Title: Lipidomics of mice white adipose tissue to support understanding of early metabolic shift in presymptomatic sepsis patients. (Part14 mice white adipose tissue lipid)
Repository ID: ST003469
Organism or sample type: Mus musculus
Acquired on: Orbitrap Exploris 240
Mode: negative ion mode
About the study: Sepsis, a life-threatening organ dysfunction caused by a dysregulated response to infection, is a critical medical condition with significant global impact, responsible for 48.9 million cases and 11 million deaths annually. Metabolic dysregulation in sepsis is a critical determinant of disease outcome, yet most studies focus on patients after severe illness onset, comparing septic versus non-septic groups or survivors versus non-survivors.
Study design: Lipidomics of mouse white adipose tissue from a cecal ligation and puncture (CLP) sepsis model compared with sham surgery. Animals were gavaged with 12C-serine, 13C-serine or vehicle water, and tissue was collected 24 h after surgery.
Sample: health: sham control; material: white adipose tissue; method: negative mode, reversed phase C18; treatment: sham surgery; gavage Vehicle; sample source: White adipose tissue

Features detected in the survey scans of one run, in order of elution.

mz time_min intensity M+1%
320.886 3.18 3.2e5 -
337.205 3.18 2.8e5 -
677.138 3.18 2.7e5 38
781.556 3.18 2.7e5 -
581.048 3.19 4.8e5 -
288.936 3.19 4.4e5 -
700.168 3.19 4.2e5 -
472.176 3.19 3.8e5 -
310.931 3.19 3.2e5 -
609.151 3.19 3.2e5 -
936.419 3.19 3.0e5 -
582.049 3.19 3.0e5 -
709.520 3.19 2.6e5 47
489.111 3.19 2.4e5 -
371.066 3.20 1.9e6 30
492.194 3.20 1.2e6 25
808.572 3.20 1.1e6 59
570.211 3.20 5.4e5 32
300.026 3.20 4.2e5 -
859.458 3.20 3.3e5 -
225.008 3.20 3.0e5 -
417.071 3.20 2.6e5 -
597.079 3.21 2.2e6 53
299.026 3.21 2.0e6 -
519.104 3.21 7.7e5 48
444.087 3.21 5.3e5 -
777.071 3.21 4.0e5 -
881.083 3.21 3.8e5 81
778.071 3.21 3.4e5 -
301.023 3.21 3.0e5 -
816.023 3.21 2.9e5 -
861.458 3.21 2.7e5 -
518.142 3.22 1.9e6 23
669.120 3.22 6.7e5 -
670.119 3.22 6.2e5 -
442.090 3.22 5.9e5 -
631.078 3.22 5.9e5 -
633.075 3.22 5.2e5 -
357.013 3.22 4.8e5 -
710.096 3.22 3.8e5 -
